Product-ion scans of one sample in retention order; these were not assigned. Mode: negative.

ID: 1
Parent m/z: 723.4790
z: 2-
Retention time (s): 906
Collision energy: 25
mass Int.
1167.7281 3
723.4799 3
592.3635 2
415.2258 19
280.2364 11
279.2329 100
152.9950 7
//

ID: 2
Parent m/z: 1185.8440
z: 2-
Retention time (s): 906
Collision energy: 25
mass Int.
1562.0303 2
1167.7007 2
751.4973 2
724.4797 5
723.9791 14
723.4786 8
696.4671 2
592.8635 4
592.3657 4
434.2386 3
433.2362 5
416.2277 5
415.2259 24
280.2360 19
279.2329 100
230.0007 2
152.9950 14
87.6533 2
//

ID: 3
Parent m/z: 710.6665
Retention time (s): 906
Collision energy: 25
mass Int.
680.0251 7
664.6619 81
624.5301 6
415.2269 10
303.7512 6
301.2443 16
301.2034 16
280.2377 8
279.2333 100
253.2179 36
243.0478 6
187.2180 6
152.9954 11
115.8597 5
80.0913 6
//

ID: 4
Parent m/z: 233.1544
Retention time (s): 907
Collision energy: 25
mass Int.
233.1544 100
219.9252 2
189.0552 2
188.9424 17
187.9337 3
176.9419 6
159.0653 8
158.9317 3
145.9232 5
144.9518 4
117.9280 4
116.9198 11
115.9195 2
100.9250 7
99.9247 3
97.0648 4
//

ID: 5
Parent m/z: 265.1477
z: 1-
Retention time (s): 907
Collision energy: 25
mass Int.
265.1478 100
96.9590 7
//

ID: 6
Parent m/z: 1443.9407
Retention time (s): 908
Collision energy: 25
mass Int.
1443.9301 100
1427.6378 7
1237.8903 6
853.4416 28
827.4269 27
415.2294 15
301.2146 8
279.2338 53
253.2166 27
228.0554 16
176.8221 8
153.0072 7
152.9942 19
//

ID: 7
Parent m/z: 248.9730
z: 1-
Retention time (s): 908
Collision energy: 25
mass Int.
249.0339 1
248.9730 100
248.9114 1
//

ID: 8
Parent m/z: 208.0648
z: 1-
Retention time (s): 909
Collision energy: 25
mass Int.
208.0643 100
176.8568 3
164.1063 6
87.1002 3
//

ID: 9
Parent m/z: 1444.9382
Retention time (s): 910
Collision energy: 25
mass Int.
1444.9321 100
1191.1133 7
854.4492 11
828.4274 16
827.4279 11
433.5144 7
415.2227 9
301.2356 17
301.2002 12
280.2362 16
279.2329 58
253.2177 15
223.9180 7
152.9945 10
109.9361 6
78.9580 6
//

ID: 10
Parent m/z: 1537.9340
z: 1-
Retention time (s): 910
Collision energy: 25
mass Int.
1469.9457 100
1360.0823 8
963.0515 9
853.4424 41
415.2252 19
307.8164 8
301.2204 8
279.2333 63
228.9150 10
168.0432 8
152.9951 15
//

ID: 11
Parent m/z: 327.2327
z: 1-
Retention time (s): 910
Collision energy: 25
mass Int.
327.2300 100
287.5472 18
283.2423 56
229.3204 24
98.3419 17
97.6831 18
79.9942 18
//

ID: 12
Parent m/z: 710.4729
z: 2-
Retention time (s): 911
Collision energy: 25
mass Int.
1215.6787 11
718.4844 10
501.5920 10
344.5595 11
341.8488 9
301.2158 19
280.2373 10
279.2340 100
264.8434 11
254.2208 9
253.2178 23
227.1181 25
179.8506 9
152.0877 10
115.9008 10
86.0288 11
//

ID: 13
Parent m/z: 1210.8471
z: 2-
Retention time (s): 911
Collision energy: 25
mass Int.
2178.0000 8
1522.1282 8
904.2230 8
784.0688 7
723.9838 16
604.3291 8
415.2270 18
280.2367 14
279.2333 100
194.1218 7
152.9951 9
129.3948 7
127.3881 6
98.2757 8
92.1279 7
77.8437 7
//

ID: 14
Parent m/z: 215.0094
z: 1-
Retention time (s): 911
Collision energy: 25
mass Int.
215.1283 1
215.0579 1
215.0094 100
214.9701 1
214.9604 1
//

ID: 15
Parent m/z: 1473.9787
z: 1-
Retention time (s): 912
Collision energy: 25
mass Int.
1473.9786 24
857.4680 3
831.4600 3
777.5085 2
721.4819 22
695.4665 22
441.2410 6
433.2358 14
415.2257 37
305.2484 22
280.2362 2
279.2328 100
152.9950 33
96.9685 2
78.9579 19
//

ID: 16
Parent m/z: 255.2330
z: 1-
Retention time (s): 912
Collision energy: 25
mass Int.
255.2325 100
88.0209 2
//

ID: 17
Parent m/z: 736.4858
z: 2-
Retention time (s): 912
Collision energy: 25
mass Int.
1451.2677 7
707.8104 7
667.9060 6
436.1011 6
415.2265 16
314.6972 6
305.2498 37
301.2235 19
280.2359 8
279.2332 100
266.5922 6
161.2092 7
152.9951 9
114.6026 6
108.3919 7
86.6051 6
75.0904 5
//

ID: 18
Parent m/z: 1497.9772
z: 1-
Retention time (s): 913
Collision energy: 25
mass Int.
1497.9771 32
833.4734 3
799.4918 2
745.4790 5
743.4645 14
697.4791 17
695.4665 6
463.2246 3
433.2360 16
417.2437 4
416.2286 2
415.2257 41
327.2332 7
305.2491 3
283.2430 3
281.2483 19
280.2376 7
279.2328 100
229.9536 2
152.9950 38
96.9687 3
78.9579 22
//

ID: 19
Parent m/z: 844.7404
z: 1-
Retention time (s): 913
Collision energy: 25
mass Int.
767.3464 6
346.3488 5
301.2214 6
279.2329 100
230.0001 9
//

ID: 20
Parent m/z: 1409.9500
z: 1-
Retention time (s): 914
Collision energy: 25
mass Int.
884.1027 29
751.4874 28
586.0210 31
553.9122 30
415.2281 37
301.2343 80
301.1976 33
300.7669 28
279.2328 100
253.2170 32
152.9947 56
78.9582 36
//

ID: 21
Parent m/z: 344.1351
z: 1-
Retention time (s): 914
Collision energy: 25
mass Int.
316.2533 83
301.2222 100
300.0052 74
129.8379 61
126.0868 66
//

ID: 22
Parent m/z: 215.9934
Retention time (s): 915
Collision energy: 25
mass Int.
215.9932 100
144.0079 2
//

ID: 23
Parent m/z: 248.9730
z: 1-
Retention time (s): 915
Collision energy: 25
mass Int.
249.0341 1
248.9730 100
248.9110 1
//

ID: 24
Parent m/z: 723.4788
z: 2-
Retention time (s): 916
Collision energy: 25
mass Int.
1167.7147 2
723.4832 4
677.6628 4
416.2269 2
415.2258 17
280.2357 10
279.2329 100
152.9952 8
//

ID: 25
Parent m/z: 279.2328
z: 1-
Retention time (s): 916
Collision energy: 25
mass Int.
279.2330 100
215.2903 2
//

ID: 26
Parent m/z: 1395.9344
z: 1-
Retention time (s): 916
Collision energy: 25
mass Int.
1395.9410 58
695.4641 23
669.4439 19
643.4364 26
433.2315 13
415.2272 40
389.2084 17
363.1953 11
324.8926 8
281.9418 7
279.2327 100
253.2177 49
228.0491 18
227.2008 25
210.8185 9
197.2355 8
183.8652 8
152.9948 53
78.9578 32
//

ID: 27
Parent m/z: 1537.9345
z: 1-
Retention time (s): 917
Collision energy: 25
mass Int.
1469.9457 100
1207.7065 9
853.4390 50
705.1887 5
700.6265 6
546.3120 7
415.2272 17
350.5882 6
301.2191 32
279.2329 84
246.2426 6
152.9950 8
151.4349 6
87.8187 7
84.8259 5
81.0867 5
78.6732 8
//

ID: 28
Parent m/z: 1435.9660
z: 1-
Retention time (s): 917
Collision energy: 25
mass Int.
1435.9567 31
1290.8765 2
1034.1327 2
831.4550 3
751.5049 4
695.4686 28
683.4670 21
673.8850 2
433.2361 15
421.2358 4
415.2254 39
415.1678 4
403.2235 12
279.2329 100
279.1981 4
267.2328 27
265.2177 3
152.9949 36
96.9682 3
78.9579 24
//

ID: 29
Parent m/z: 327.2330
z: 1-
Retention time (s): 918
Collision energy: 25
mass Int.
301.2135 63
283.2434 100
110.9407 34
89.9973 26
75.0075 36
//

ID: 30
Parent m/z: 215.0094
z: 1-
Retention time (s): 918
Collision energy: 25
mass Int.
215.1281 1
215.0578 1
215.0480 1
215.0093 100
214.9701 1
214.9603 1
//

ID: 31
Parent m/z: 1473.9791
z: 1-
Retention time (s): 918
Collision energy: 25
mass Int.
1473.9784 28
857.4738 3
831.4561 3
777.5104 2
721.4814 22
695.4662 25
441.2406 6
433.2360 14
415.2254 39
305.2483 21
280.2358 2
279.2327 100
152.9949 34
78.9579 19
//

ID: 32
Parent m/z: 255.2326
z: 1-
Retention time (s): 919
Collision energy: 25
mass Int.
255.2324 100
193.1593 3
//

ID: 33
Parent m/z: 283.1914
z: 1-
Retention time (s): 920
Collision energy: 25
mass Int.
283.1934 100
265.1805 12
244.1784 8
144.9009 10
//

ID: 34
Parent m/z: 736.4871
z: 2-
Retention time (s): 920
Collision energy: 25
mass Int.
415.2267 18
305.2486 32
290.9036 5
281.2493 6
280.2332 9
279.2326 100
152.9951 7
139.4370 5
137.5399 5
119.5700 4
87.1468 5
//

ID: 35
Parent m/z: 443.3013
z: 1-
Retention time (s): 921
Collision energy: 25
mass Int.
301.2234 83
243.3378 67
228.4107 59
228.3888 89
215.9888 55
148.5262 52
126.6985 55
114.4364 64
114.2059 61
113.0234 100
88.8467 56
84.4716 49
83.7158 50
79.3343 51
//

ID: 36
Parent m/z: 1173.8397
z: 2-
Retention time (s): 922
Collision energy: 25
mass Int.
2341.0647 3
2093.6731 3
1943.0497 3
1699.5548 3
724.4746 3
723.9814 15
723.4772 9
592.8612 4
592.3663 4
416.2292 5
415.2260 22
301.2167 8
287.7256 2
281.2476 4
280.2355 20
279.2327 100
275.6281 3
271.1550 2
265.5701 2
253.2163 2
152.9950 7
87.6397 2
//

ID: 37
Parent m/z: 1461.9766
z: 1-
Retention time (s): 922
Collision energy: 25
mass Int.
1461.9552 39
709.4772 26
695.4628 25
575.5026 13
415.2247 49
317.3847 15
301.2358 36
293.2494 15
279.2325 100
209.0503 12
168.0502 17
152.9950 56
110.9386 16
78.9581 16
//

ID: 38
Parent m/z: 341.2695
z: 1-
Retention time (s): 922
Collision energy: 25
mass Int.
341.2712 24
330.0995 21
297.2432 66
283.2636 44
281.0871 45
239.0405 40
110.8938 21
75.0076 100
//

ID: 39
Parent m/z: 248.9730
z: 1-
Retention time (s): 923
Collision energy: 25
mass Int.
248.9730 100
112.9845 1
//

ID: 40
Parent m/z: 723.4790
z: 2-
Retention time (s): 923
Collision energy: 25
mass Int.
723.4803 4
592.3659 2
415.2262 18
301.2223 6
280.2359 10
279.2329 100
152.9948 9
//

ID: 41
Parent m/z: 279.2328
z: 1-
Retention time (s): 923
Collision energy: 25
mass Int.
279.2328 100
279.2044 2
279.1618 9
279.1284 3
//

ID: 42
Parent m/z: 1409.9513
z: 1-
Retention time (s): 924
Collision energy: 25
mass Int.
1389.5334 38
580.5269 36
301.2260 100
279.2333 75
152.9953 57
138.0927 26
78.9577 37
//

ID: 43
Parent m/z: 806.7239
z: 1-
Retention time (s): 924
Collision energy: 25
mass Int.
760.6316 37
723.4700 34
708.6270 42
628.5245 59
400.4081 34
357.3737 36
320.1905 32
255.2334 100
237.0480 31
231.2737 44
115.9189 33
//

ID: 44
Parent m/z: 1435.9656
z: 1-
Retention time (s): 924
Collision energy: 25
mass Int.
1435.9689 33
695.4644 21
683.4659 24
606.7666 4
495.3696 4
433.2337 12
415.2264 36
403.2273 8
279.2330 100
267.2333 26
265.2166 4
152.9951 38
110.9406 4
78.9579 18
//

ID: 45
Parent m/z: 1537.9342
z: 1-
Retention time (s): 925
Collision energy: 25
mass Int.
1469.9513 100
1140.7490 8
869.9979 9
853.4401 30
769.9380 11
538.6909 8
504.0006 8
455.6085 8
423.2961 10
415.2282 22
351.3017 8
283.6407 8
279.2331 73
229.3266 13
152.9951 10
128.8245 8
98.2729 8
91.8514 8
78.7374 9
//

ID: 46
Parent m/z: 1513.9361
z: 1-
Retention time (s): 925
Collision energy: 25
mass Int.
1445.9375 100
474.2466 36
390.7232 35
279.2336 76
269.2144 36
225.2035 31
214.5994 32
214.5727 37
178.7498 41
126.2292 36
115.1351 33
110.9461 31
95.1857 29
//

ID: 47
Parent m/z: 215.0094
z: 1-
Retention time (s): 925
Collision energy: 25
mass Int.
215.1270 1
215.0585 1
215.0485 1
215.0093 100
214.9707 1
//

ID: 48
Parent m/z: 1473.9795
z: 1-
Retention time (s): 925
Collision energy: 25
mass Int.
1473.9761 36
857.4673 3
855.4549 2
721.4819 19
719.4708 7
697.4827 8
695.4659 19
441.2421 4
433.2367 17
417.2419 3
415.2257 44
305.2484 15
303.2325 6
281.2483 10
280.2359 4
279.2328 100
152.9950 37
96.9686 3
78.9579 20
//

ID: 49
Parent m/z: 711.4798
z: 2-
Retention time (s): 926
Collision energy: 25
mass Int.
512.8490 7
415.2260 17
389.2142 10
301.2102 20
282.2515 13
281.2488 52
280.2357 28
279.2332 100
254.2201 12
253.2167 41
201.8203 6
182.3532 6
164.9000 7
156.0303 6
152.9955 12
90.2490 6
//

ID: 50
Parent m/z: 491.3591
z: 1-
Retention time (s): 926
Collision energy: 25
mass Int.
380.3590 84
283.0316 80
231.2808 100
144.8981 98
//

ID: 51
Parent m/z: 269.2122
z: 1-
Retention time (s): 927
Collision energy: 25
mass Int.
269.2119 100
225.2229 6
//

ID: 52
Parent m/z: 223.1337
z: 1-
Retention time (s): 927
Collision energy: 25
mass Int.
223.1336 100
181.1225 26
179.1067 39
179.0700 16
113.0666 14
85.0596 13
//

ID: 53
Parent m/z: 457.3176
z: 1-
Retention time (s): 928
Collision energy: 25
mass Int.
348.8244 100
245.4812 75
214.5576 86
83.0486 100
//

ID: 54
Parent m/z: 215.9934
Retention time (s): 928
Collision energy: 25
mass Int.
215.9932 100
144.0087 2
//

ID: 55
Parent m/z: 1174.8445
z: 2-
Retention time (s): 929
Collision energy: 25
mass Int.
1170.7368 2
1169.7344 2
725.4913 5
724.9907 15
724.4845 10
593.8735 3
417.2410 4
416.2300 7
415.2258 22
301.2318 3
301.1993 2
282.2520 5
281.2485 35
280.2362 18
279.2329 100
152.9949 8
87.6531 2
//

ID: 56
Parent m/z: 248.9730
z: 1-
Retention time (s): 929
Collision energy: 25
mass Int.
249.0337 1
248.9730 100
248.9114 1
//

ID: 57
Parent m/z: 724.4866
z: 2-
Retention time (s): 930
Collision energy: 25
mass Int.
724.4882 3
417.2405 4
416.2282 4
415.2256 21
282.2529 4
281.2484 36
280.2363 15
279.2329 100
152.9950 11
//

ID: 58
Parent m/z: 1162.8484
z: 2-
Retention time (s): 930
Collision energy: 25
mass Int.
1170.7435 3
1169.7450 2
1168.7301 2
1167.7317 2
725.4900 5
724.9896 19
724.4850 14
593.8726 2
593.3741 3
417.2403 6
416.2280 5
415.2250 26
301.2158 2
282.2514 7
281.2485 37
280.2366 22
279.2330 100
152.9951 9
//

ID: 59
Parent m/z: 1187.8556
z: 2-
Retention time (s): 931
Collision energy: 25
mass Int.
1169.7448 3
725.4893 5
724.9876 17
724.4881 14
593.3712 3
417.2403 4
416.2292 6
415.2254 22
282.2520 6
281.2483 37
280.2361 19
279.2328 100
152.9949 11
//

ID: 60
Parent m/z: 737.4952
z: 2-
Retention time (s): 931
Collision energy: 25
mass Int.
443.2565 2
416.2307 5
415.2261 19
308.2670 10
307.2640 37
305.2480 3
303.2342 3
301.2337 5
281.2469 3
280.2358 24
279.2328 100
255.2318 2
152.9951 11
//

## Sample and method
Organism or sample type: Mus musculus
Instrument: Thermo Q Exactive Plus Orbitrap
Preparation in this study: Liver lipids extracted by MTBE/methanol/water, dried under nitrogen; reversed-phase C18 UPLC; Q Exactive Plus, positive and negative ESI, MS1 200-1800, HCD MS2; LipidSearch identification.
Method: negative mode, reversed phase C18
Treatment: 24 h fasting then N-acetylcysteine
Time: 3 h NAC
Material: liver
Genotype: wild type
Study: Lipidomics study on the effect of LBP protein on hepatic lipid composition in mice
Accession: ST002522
